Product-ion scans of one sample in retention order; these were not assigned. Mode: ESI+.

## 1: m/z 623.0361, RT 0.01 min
mz_array = { 331.9543, 351.9606, 393.9725, 413.9767, 415.9749, 455.9886, 457.9841, 475.9949, 477.9891, 478.9852, 540.0058, 541.0102, 558.0159, 623.0322 };
intensity_array = { 7, 6, 15, 11, 12, 13, 6, 20, 30, 4, 85, 8, 24, 100 };

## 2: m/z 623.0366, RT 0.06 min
mz_array = { 269.9384, 331.9545, 351.9603, 393.9707, 413.9782, 415.9744, 455.9876, 457.9829, 475.9936, 477.9894, 540.0063, 541.0078, 558.0164, 623.0322 };
intensity_array = { 4, 8, 6, 14, 8, 11, 16, 5, 18, 30, 88, 12, 29, 100 };

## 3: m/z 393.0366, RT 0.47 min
mz_array = { 110.9744, 128.9859, 138.9704, 156.9812, 157.9847, 174.9914, 175.9949, 193.0021, 211.0109, 256.9967, 275.0085, 276.0077, 293.0174 };
intensity_array = { 10, 5, 16, 100, 3, 85, 6, 34, 5, 6, 15, 3, 8 };

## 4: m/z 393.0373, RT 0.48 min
mz_array = { 56.9647, 110.9766, 128.9874, 138.9706, 156.9812, 157.9846, 174.9917, 175.9962, 193.0024, 211.0141, 256.9927, 275.0067, 293.0165 };
intensity_array = { 2, 8, 3, 15, 100, 5, 93, 4, 49, 7, 3, 19, 8 };

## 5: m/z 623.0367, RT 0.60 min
mz_array = { 289.9427, 331.9557, 351.9620, 393.9716, 413.9762, 415.9732, 455.9892, 457.9820, 475.9926, 477.9901, 540.0068, 541.0089, 558.0167, 623.0316 };
intensity_array = { 7, 6, 6, 16, 11, 12, 17, 6, 21, 34, 96, 12, 27, 100 };

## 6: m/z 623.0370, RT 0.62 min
mz_array = { 125.9915, 289.9438, 331.9539, 351.9592, 373.9663, 393.9706, 413.9763, 415.9738, 455.9883, 457.9849, 475.9935, 477.9892, 478.9901, 540.0073, 541.0092, 558.0167, 559.0201, 623.0324 };
intensity_array = { 4, 6, 10, 7, 6, 24, 12, 15, 19, 5, 21, 33, 4, 100, 12, 34, 4, 99 };

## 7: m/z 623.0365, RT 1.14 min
mz_array = { 289.9439, 331.9533, 351.9598, 393.9716, 413.9785, 415.9721, 455.9876, 457.9854, 475.9949, 477.9904, 478.9902, 540.0062, 541.0114, 558.0165, 623.0322 };
intensity_array = { 5, 6, 5, 16, 7, 12, 13, 5, 17, 34, 4, 75, 7, 25, 100 };

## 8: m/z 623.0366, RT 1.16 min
mz_array = { 289.9446, 331.9542, 351.9604, 393.9725, 395.9664, 413.9764, 415.9738, 455.9889, 457.9856, 475.9939, 477.9888, 478.9917, 540.0071, 541.0093, 558.0179, 623.0316 };
intensity_array = { 5, 7, 7, 17, 3, 9, 8, 12, 5, 17, 32, 4, 82, 11, 23, 100 };

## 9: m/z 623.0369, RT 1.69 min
mz_array = { 125.9917, 289.9439, 331.9538, 351.9590, 353.9585, 373.9642, 393.9696, 395.9680, 413.9739, 415.9723, 455.9863, 457.9830, 475.9945, 477.9904, 540.0071, 541.0068, 558.0168, 623.0327 };
intensity_array = { 4, 4, 9, 5, 4, 4, 16, 4, 11, 13, 15, 4, 19, 34, 100, 12, 29, 96 };

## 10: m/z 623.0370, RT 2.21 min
mz_array = { 269.9355, 291.9398, 331.9530, 351.9589, 393.9713, 395.9687, 413.9753, 415.9729, 455.9879, 457.9837, 475.9947, 477.9899, 478.9893, 540.0065, 541.0096, 558.0182, 559.0192, 623.0325 };
intensity_array = { 4, 4, 6, 4, 14, 4, 11, 11, 15, 4, 17, 30, 4, 77, 9, 27, 4, 100 };

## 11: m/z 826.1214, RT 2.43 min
mz_array = { 188.0704, 205.0958, 206.1016, 622.0291, 623.0342, 644.0140 };
intensity_array = { 19, 15, 5, 100, 11, 3 };

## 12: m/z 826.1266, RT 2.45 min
mz_array = { 146.0602, 188.0703, 189.0736, 205.0965, 206.1034, 621.9629, 622.0289, 623.0335, 644.0098 };
intensity_array = { 5, 34, 3, 15, 2, 4, 100, 18, 2 };

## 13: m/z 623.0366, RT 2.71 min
mz_array = { 289.9428, 331.9535, 351.9600, 353.9579, 393.9700, 395.9644, 413.9756, 415.9725, 455.9877, 457.9845, 475.9937, 477.9891, 540.0057, 541.0089, 558.0171, 623.0317 };
intensity_array = { 7, 9, 8, 5, 14, 4, 9, 12, 14, 4, 17, 32, 95, 10, 32, 100 };

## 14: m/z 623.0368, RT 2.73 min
mz_array = { 125.9908, 289.9452, 331.9526, 351.9603, 393.9711, 413.9764, 415.9760, 455.9866, 457.9853, 475.9950, 477.9902, 540.0064, 541.0078, 558.0172, 623.0315 };
intensity_array = { 4, 4, 8, 6, 14, 9, 8, 14, 5, 20, 28, 88, 11, 27, 100 };

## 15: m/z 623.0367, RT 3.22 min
mz_array = { 331.9539, 333.9519, 351.9598, 393.9713, 413.9780, 415.9711, 455.9869, 457.9835, 475.9932, 477.9899, 540.0065, 541.0117, 558.0167, 623.0328 };
intensity_array = { 6, 4, 6, 15, 6, 8, 12, 4, 16, 27, 79, 7, 30, 100 };

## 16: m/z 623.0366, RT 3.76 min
mz_array = { 289.9436, 331.9538, 351.9598, 393.9720, 413.9792, 415.9737, 455.9879, 457.9824, 475.9945, 477.9889, 540.0059, 541.0108, 558.0165, 623.0322 };
intensity_array = { 4, 7, 4, 14, 10, 15, 16, 5, 20, 33, 84, 9, 30, 100 };

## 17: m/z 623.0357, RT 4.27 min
mz_array = { 125.9915, 289.9442, 331.9525, 333.9490, 351.9600, 393.9713, 413.9753, 415.9712, 455.9864, 457.9859, 475.9934, 477.9905, 478.9875, 540.0049, 541.0090, 558.0158, 623.0314 };
intensity_array = { 5, 5, 6, 4, 8, 16, 10, 9, 14, 6, 19, 31, 4, 80, 11, 27, 100 };

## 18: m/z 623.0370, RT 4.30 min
mz_array = { 287.9483, 289.9440, 331.9546, 351.9583, 393.9730, 413.9756, 415.9747, 455.9873, 457.9814, 475.9946, 477.9881, 478.9793, 540.0071, 541.0079, 558.0172, 623.0314 };
intensity_array = { 4, 5, 8, 4, 11, 9, 10, 15, 6, 12, 29, 4, 81, 7, 23, 100 };

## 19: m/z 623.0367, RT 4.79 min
mz_array = { 89.0606, 287.9506, 289.9472, 331.9525, 351.9604, 353.9551, 393.9697, 413.9790, 415.9707, 455.9881, 457.9849, 475.9954, 477.9895, 478.9835, 540.0059, 541.0054, 558.0176, 623.0322 };
intensity_array = { 4, 4, 4, 7, 4, 6, 14, 11, 13, 16, 4, 16, 28, 4, 83, 7, 28, 100 };

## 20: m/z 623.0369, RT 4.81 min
mz_array = { 289.9421, 331.9550, 351.9601, 393.9713, 395.9683, 413.9760, 415.9740, 455.9888, 457.9834, 475.9936, 477.9895, 540.0066, 541.0098, 558.0172, 559.0231, 623.0314 };
intensity_array = { 4, 5, 4, 18, 4, 11, 11, 18, 6, 21, 32, 93, 9, 32, 4, 100 };

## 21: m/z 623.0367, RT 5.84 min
mz_array = { 125.9922, 289.9438, 290.9256, 331.9574, 351.9621, 352.9442, 393.9702, 395.9655, 413.9772, 415.9716, 455.9864, 457.9836, 475.9947, 477.9904, 540.0067, 541.0054, 558.0184, 623.0308 };
intensity_array = { 4, 5, 5, 9, 8, 5, 21, 5, 9, 11, 18, 7, 19, 41, 100, 8, 34, 98 };

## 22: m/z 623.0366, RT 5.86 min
mz_array = { 125.9908, 289.9451, 290.9261, 291.9379, 331.9549, 351.9577, 393.9683, 413.9767, 415.9724, 455.9879, 475.9954, 477.9879, 540.0069, 541.0081, 558.0167, 559.0179, 623.0310 };
intensity_array = { 4, 6, 4, 4, 8, 6, 12, 10, 11, 17, 15, 27, 84, 7, 28, 4, 100 };

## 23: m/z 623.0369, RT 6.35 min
mz_array = { 290.9326, 331.9558, 351.9614, 393.9717, 395.9673, 413.9792, 415.9742, 455.9868, 475.9969, 477.9882, 478.9849, 540.0052, 541.0104, 558.0177, 623.0307 };
intensity_array = { 4, 11, 9, 19, 5, 10, 9, 20, 18, 29, 4, 90, 14, 30, 100 };

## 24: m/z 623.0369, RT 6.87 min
mz_array = { 287.9524, 289.9422, 331.9559, 353.9506, 393.9687, 413.9774, 415.9721, 455.9875, 457.9832, 475.9966, 477.9893, 478.9900, 540.0056, 541.0114, 558.0158, 623.0311 };
intensity_array = { 4, 6, 6, 4, 15, 16, 7, 11, 4, 12, 31, 4, 83, 9, 23, 100 };

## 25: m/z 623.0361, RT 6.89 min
mz_array = { 125.9922, 289.9428, 291.9437, 331.9560, 349.9622, 351.9615, 393.9700, 413.9774, 415.9743, 416.9639, 455.9875, 475.9926, 477.9865, 540.0055, 541.0123, 558.0154, 623.0314 };
intensity_array = { 4, 6, 5, 7, 4, 6, 14, 13, 13, 4, 18, 17, 23, 86, 8, 27, 100 };

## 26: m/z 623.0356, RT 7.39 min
mz_array = { 289.9436, 331.9525, 351.9576, 393.9715, 413.9760, 415.9738, 455.9886, 457.9849, 475.9925, 477.9907, 478.9857, 540.0060, 541.0115, 558.0187, 623.0324 };
intensity_array = { 5, 8, 7, 22, 15, 15, 14, 8, 23, 40, 5, 100, 15, 38, 99 };

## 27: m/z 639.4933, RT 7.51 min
mz_array = { 109.1012, 193.0892, 253.1004, 277.1393, 279.2480, 321.2108, 337.1448, 339.2202, 340.2254, 345.2383, 357.2315, 358.2339, 359.2380, 375.2431, 376.2472, 597.2346, 639.4910 };
intensity_array = { 3, 4, 3, 4, 3, 25, 3, 75, 23, 11, 100, 20, 4, 45, 12, 3, 28 };

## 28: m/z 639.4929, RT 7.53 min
mz_array = { 123.0394, 123.0794, 197.0775, 209.0731, 321.2143, 339.2200, 340.2232, 341.2224, 343.2135, 345.2354, 357.2304, 358.2330, 375.2426, 376.2422, 637.2945, 639.4841 };
intensity_array = { 9, 7, 6, 8, 13, 47, 12, 9, 7, 17, 100, 20, 25, 18, 5, 20 };

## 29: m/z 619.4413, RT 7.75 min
mz_array = { 291.9386, 292.9324, 329.9601, 331.9525, 334.9315, 351.9633, 393.9711, 413.9771, 415.9707, 455.9874, 457.9790, 475.9966, 477.9907, 540.0059, 541.0059, 558.0157, 602.0214, 619.4384 };
intensity_array = { 5, 3, 3, 5, 3, 7, 14, 8, 13, 15, 5, 15, 37, 100, 9, 31, 4, 23 };

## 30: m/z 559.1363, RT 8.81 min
mz_array = { 99.0831, 123.0401, 123.0817, 193.0449, 195.1012, 216.9279, 237.1117, 242.8449, 559.1314 };
intensity_array = { 5, 11, 5, 5, 8, 4, 4, 5, 100 };

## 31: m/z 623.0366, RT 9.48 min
mz_array = { 197.0793, 269.9370, 289.9443, 331.9565, 351.9631, 353.9597, 354.9518, 393.9689, 413.9781, 415.9749, 455.9897, 457.9812, 475.9955, 477.9900, 540.0056, 541.0029, 558.0117, 623.0325 };
intensity_array = { 5, 5, 8, 7, 6, 5, 5, 14, 9, 11, 17, 8, 25, 49, 100, 15, 33, 91 };

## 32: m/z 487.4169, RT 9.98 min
mz_array = { 83.0609, 90.9758, 123.0415, 123.0814, 158.9660, 164.0831, 179.0693, 179.1042, 209.0760, 216.9206, 226.9486, 265.1083, 267.1175, 325.1591, 485.3948, 487.4129 };
intensity_array = { 7, 15, 15, 10, 12, 5, 6, 5, 7, 7, 7, 5, 6, 5, 9, 100 };

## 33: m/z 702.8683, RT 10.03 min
mz_array = { 226.9264, 226.9512, 269.1389, 293.1335, 297.0868, 325.1302, 355.0664, 356.0726, 362.8450, 362.9243, 369.1896, 372.1046, 404.9284, 430.9105, 699.3132, 700.4161, 700.4863, 701.3328 };
intensity_array = { 22, 76, 25, 28, 21, 20, 23, 21, 19, 100, 22, 22, 20, 38, 26, 20, 24, 49 };

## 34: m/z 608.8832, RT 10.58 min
mz_array = { 123.0403, 124.0501, 158.9659, 179.0714, 181.0869, 193.0895, 197.0799, 200.9524, 209.0783, 211.0971, 221.1194, 237.1059, 269.0799, 279.1212, 307.1618, 309.1650, 336.9271, 363.1775 };
intensity_array = { 9, 6, 14, 6, 9, 6, 6, 100, 7, 7, 7, 9, 6, 6, 6, 6, 13, 7 };

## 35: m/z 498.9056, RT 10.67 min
mz_array = { 123.0422, 137.0558, 158.9639, 163.0732, 179.0703, 181.0811, 195.0987, 211.0964, 226.9525, 237.1126, 251.1247, 253.1051, 294.9352, 295.1492, 367.1716, 496.2570, 496.3460, 497.2336 };
intensity_array = { 18, 11, 42, 5, 7, 9, 6, 7, 100, 12, 9, 13, 6, 6, 8, 7, 6, 10 };

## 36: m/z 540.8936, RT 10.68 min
mz_array = { 123.0412, 137.0576, 158.9627, 181.0837, 195.1000, 197.0803, 200.9543, 221.1157, 226.9519, 237.1111, 239.0881, 296.1568, 308.1718, 336.9239, 351.1673, 538.2609, 539.2438, 539.2769 };
intensity_array = { 18, 7, 5, 9, 8, 11, 100, 6, 9, 8, 5, 6, 5, 30, 5, 13, 10, 21 };

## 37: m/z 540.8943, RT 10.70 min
mz_array = { 123.0422, 125.0273, 158.9615, 181.0876, 197.0805, 200.9521, 211.0994, 235.1318, 237.1132, 251.1295, 263.1269, 267.1246, 297.1301, 309.1341, 336.9248, 349.2032, 538.2466, 539.2887 };
intensity_array = { 13, 6, 7, 9, 20, 100, 7, 10, 7, 6, 7, 6, 6, 6, 28, 6, 7, 20 };

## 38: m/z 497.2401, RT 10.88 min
mz_array = { 90.9769, 123.0425, 137.0572, 158.9638, 179.0683, 209.0779, 211.0933, 223.0955, 226.9511, 235.1334, 237.1116, 238.1155, 251.1250, 253.1062, 295.1524, 336.8018, 363.7881, 367.2118 };
intensity_array = { 100, 39, 14, 90, 15, 15, 11, 10, 60, 11, 26, 9, 9, 21, 9, 15, 9, 8 };

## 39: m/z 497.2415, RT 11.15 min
mz_array = { 90.9763, 121.0609, 123.0384, 137.0556, 158.9646, 163.0725, 179.0744, 179.1076, 181.0848, 183.0587, 184.8875, 209.0795, 226.9508, 251.1267, 253.1031, 295.1520, 365.1641, 495.2606 };
intensity_array = { 53, 13, 12, 8, 100, 12, 7, 7, 13, 7, 13, 7, 63, 14, 10, 8, 7, 8 };

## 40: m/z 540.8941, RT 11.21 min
mz_array = { 64.9781, 90.9780, 123.0415, 124.0486, 137.0566, 181.0827, 197.0804, 200.9531, 209.0774, 237.1126, 267.1179, 282.2831, 283.2718, 284.2928, 307.1492, 309.1720, 311.2952, 336.9209 };
intensity_array = { 9, 11, 17, 9, 12, 13, 14, 100, 8, 17, 7, 7, 7, 9, 14, 7, 7, 7 };

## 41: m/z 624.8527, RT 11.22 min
mz_array = { 90.9763, 123.0410, 158.9640, 200.9518, 216.9222, 218.9221, 221.1184, 226.9537, 237.1137, 253.1034, 323.1510, 393.9733, 415.9803, 477.9903, 540.0021, 558.0176, 622.0281, 623.0335 };
intensity_array = { 5, 6, 6, 6, 7, 3, 2, 17, 4, 3, 3, 3, 4, 6, 14, 4, 100, 24 };

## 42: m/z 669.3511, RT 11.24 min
mz_array = { 123.0402, 137.0586, 158.9659, 181.0878, 195.1012, 197.0783, 200.9570, 226.9523, 235.1333, 237.1125, 239.0915, 251.1308, 294.9375, 295.1158, 309.1614, 351.1767, 667.3265, 669.3464 };
intensity_array = { 11, 12, 41, 15, 9, 13, 21, 100, 7, 8, 8, 9, 9, 8, 10, 9, 9, 13 };

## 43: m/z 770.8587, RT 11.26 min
mz_array = { 123.0430, 158.9648, 179.1080, 181.0869, 200.9503, 219.0941, 226.9519, 227.9564, 237.1081, 263.1246, 294.9339, 298.9762, 323.1444, 362.9266, 409.2182, 430.9133, 498.8981, 767.7086 };
intensity_array = { 11, 10, 6, 6, 21, 6, 100, 6, 7, 5, 9, 8, 5, 28, 5, 9, 6, 5 };

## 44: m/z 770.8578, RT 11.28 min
mz_array = { 90.9779, 123.0428, 137.0623, 158.9620, 193.0834, 216.9234, 226.9523, 227.9517, 228.9572, 237.1102, 251.1248, 294.9450, 295.1457, 323.1479, 336.9203, 362.9275, 430.9173, 767.7224 };
intensity_array = { 9, 9, 7, 10, 8, 6, 100, 6, 7, 9, 6, 10, 8, 6, 9, 42, 21, 6 };

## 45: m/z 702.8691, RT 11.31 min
mz_array = { 90.9767, 123.0428, 158.9649, 177.0842, 179.1060, 181.0472, 181.0852, 200.9512, 218.9196, 226.9517, 294.9373, 362.9271, 423.2276, 430.9080, 433.1837, 671.3813, 672.3872, 699.5873 };
intensity_array = { 5, 7, 26, 4, 5, 4, 5, 6, 6, 100, 8, 15, 4, 7, 4, 30, 18, 10 };

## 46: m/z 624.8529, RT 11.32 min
mz_array = { 90.9753, 158.9666, 216.9232, 226.9506, 293.1356, 385.1866, 393.9686, 475.9973, 477.9926, 540.0045, 558.0172, 622.0301, 623.0340 };
intensity_array = { 2, 5, 4, 10, 2, 2, 4, 2, 4, 11, 2, 100, 25 };

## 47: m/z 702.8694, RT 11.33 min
mz_array = { 90.9765, 123.0418, 137.0579, 158.9632, 194.0907, 197.0844, 200.9516, 207.1001, 226.9523, 227.9570, 293.1733, 294.9388, 362.9268, 430.9166, 671.3842, 672.3904, 685.3978, 700.5993 };
intensity_array = { 5, 9, 7, 17, 4, 4, 6, 5, 100, 7, 4, 9, 14, 10, 14, 7, 5, 5 };

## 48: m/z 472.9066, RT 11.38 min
mz_array = { 123.0445, 158.9646, 162.9973, 181.0831, 197.0785, 200.9520, 203.0269, 209.0887, 219.0970, 237.1149, 265.1079, 267.1225, 283.1113, 283.1467, 307.1477, 339.1417, 471.2176, 471.3364 };
intensity_array = { 5, 9, 5, 6, 5, 100, 5, 6, 5, 6, 8, 5, 7, 8, 7, 7, 8, 14 };

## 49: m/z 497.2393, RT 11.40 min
mz_array = { 90.9771, 121.0626, 123.0399, 139.0736, 158.9647, 177.0901, 193.0862, 209.0819, 225.0782, 226.9516, 227.9550, 237.1106, 293.1400, 295.1110, 295.1526, 336.7963, 381.1825, 408.7776 };
intensity_array = { 93, 11, 18, 10, 100, 11, 9, 16, 9, 78, 8, 22, 10, 9, 10, 10, 8, 8 };

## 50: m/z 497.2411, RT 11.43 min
mz_array = { 90.9772, 121.0633, 123.0402, 137.0588, 158.9633, 162.9977, 164.0795, 181.0807, 193.0828, 221.1138, 223.1222, 226.9516, 235.1269, 237.1098, 295.1508, 494.2320, 495.2672, 495.3190 };
intensity_array = { 100, 9, 17, 8, 61, 5, 5, 9, 7, 5, 5, 40, 6, 14, 9, 6, 7, 6 };

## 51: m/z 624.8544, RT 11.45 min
mz_array = { 158.9660, 216.9257, 226.9524, 237.1069, 284.9099, 351.9605, 352.8968, 455.9854, 475.9971, 477.9998, 540.0055, 541.0097, 558.0146, 622.0292, 623.0320 };
intensity_array = { 4, 4, 15, 2, 3, 2, 2, 2, 3, 3, 12, 2, 2, 100, 17 };

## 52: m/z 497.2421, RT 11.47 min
mz_array = { 90.9766, 91.9797, 121.0643, 123.0400, 158.9650, 159.9679, 177.0923, 179.0686, 226.9514, 235.1321, 237.1130, 239.0883, 251.0886, 251.1261, 267.1209, 318.8068, 351.1817, 495.2465 };
intensity_array = { 100, 9, 9, 23, 99, 7, 9, 16, 50, 8, 15, 11, 9, 8, 13, 8, 8, 12 };

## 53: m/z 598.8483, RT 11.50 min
mz_array = { 123.0426, 137.0562, 158.9631, 181.0848, 200.9522, 226.9516, 235.1300, 253.1121, 326.9006, 328.1455, 328.9007, 336.9277, 337.1298, 362.9242, 391.2033, 394.8834, 404.9151, 597.3068 };
intensity_array = { 8, 13, 10, 12, 40, 100, 8, 12, 23, 10, 11, 26, 8, 17, 8, 19, 13, 20 };

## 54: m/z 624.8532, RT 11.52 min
mz_array = { 137.0606, 158.9628, 181.0823, 200.9560, 216.9234, 218.9222, 226.9520, 415.9742, 477.9903, 540.0083, 558.0184, 622.0280, 623.0294 };
intensity_array = { 2, 3, 2, 5, 5, 2, 8, 2, 4, 16, 5, 100, 19 };

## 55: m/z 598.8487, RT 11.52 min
mz_array = { 90.9771, 158.9638, 179.0679, 197.0773, 200.9511, 216.9228, 226.9517, 235.1351, 237.1068, 251.1250, 268.9437, 326.9002, 336.9277, 362.9277, 394.8805, 396.8791, 464.8677, 597.3215 };
intensity_array = { 9, 12, 11, 12, 70, 11, 100, 8, 9, 8, 9, 25, 21, 10, 17, 12, 8, 32 };

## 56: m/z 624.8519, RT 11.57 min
mz_array = { 90.9755, 158.9641, 200.9538, 216.9247, 226.9507, 393.9684, 475.9884, 477.9907, 540.0046, 558.0242, 622.0280, 623.0356 };
intensity_array = { 4, 6, 3, 8, 9, 3, 4, 7, 12, 3, 100, 18 };

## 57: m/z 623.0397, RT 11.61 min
mz_array = { 90.9788, 123.0426, 158.9657, 163.0752, 165.0557, 216.9264, 218.9175, 226.9520, 237.1079, 331.9522, 393.9702, 415.9847, 455.9912, 475.9935, 477.9896, 540.0107, 558.0213, 623.0315 };
intensity_array = { 17, 24, 18, 11, 11, 29, 20, 60, 10, 13, 16, 23, 12, 36, 34, 96, 36, 100 };

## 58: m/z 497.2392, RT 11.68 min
mz_array = { 83.0611, 90.9758, 123.0421, 158.9644, 179.0701, 181.0822, 193.0865, 195.0950, 209.0752, 226.9524, 237.1080, 251.0845, 251.1243, 253.1067, 295.1566, 382.1942, 495.2379, 495.2880 };
intensity_array = { 7, 72, 17, 100, 7, 15, 8, 14, 7, 67, 13, 7, 6, 9, 7, 7, 9, 6 };

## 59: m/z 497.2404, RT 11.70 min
mz_array = { 90.9769, 123.0432, 158.9639, 179.0677, 179.0999, 193.0861, 195.1003, 209.0800, 223.0905, 226.9524, 235.1296, 237.1120, 251.1244, 271.1171, 294.8640, 318.7905, 323.1132, 495.2315 };
intensity_array = { 91, 19, 100, 9, 9, 11, 11, 11, 8, 51, 13, 15, 11, 10, 8, 20, 8, 8 };

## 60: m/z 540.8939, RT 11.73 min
mz_array = { 64.9778, 83.0598, 90.9777, 123.0417, 132.9885, 153.0524, 163.0744, 181.0857, 197.0781, 200.9525, 211.0930, 226.9463, 235.1277, 237.1106, 267.1206, 284.2982, 295.1553, 539.2898 };
intensity_array = { 13, 8, 13, 25, 11, 6, 6, 7, 6, 100, 7, 8, 7, 14, 7, 7, 6, 6 };

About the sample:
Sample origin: Homo sapiens
Acquired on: maXis
Study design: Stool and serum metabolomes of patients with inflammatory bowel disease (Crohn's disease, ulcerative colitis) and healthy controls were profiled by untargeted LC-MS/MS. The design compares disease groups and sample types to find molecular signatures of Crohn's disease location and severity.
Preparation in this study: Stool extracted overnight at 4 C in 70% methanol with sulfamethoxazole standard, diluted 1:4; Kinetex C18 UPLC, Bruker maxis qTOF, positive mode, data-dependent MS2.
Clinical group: Crohn's disease
Material: feces
Project: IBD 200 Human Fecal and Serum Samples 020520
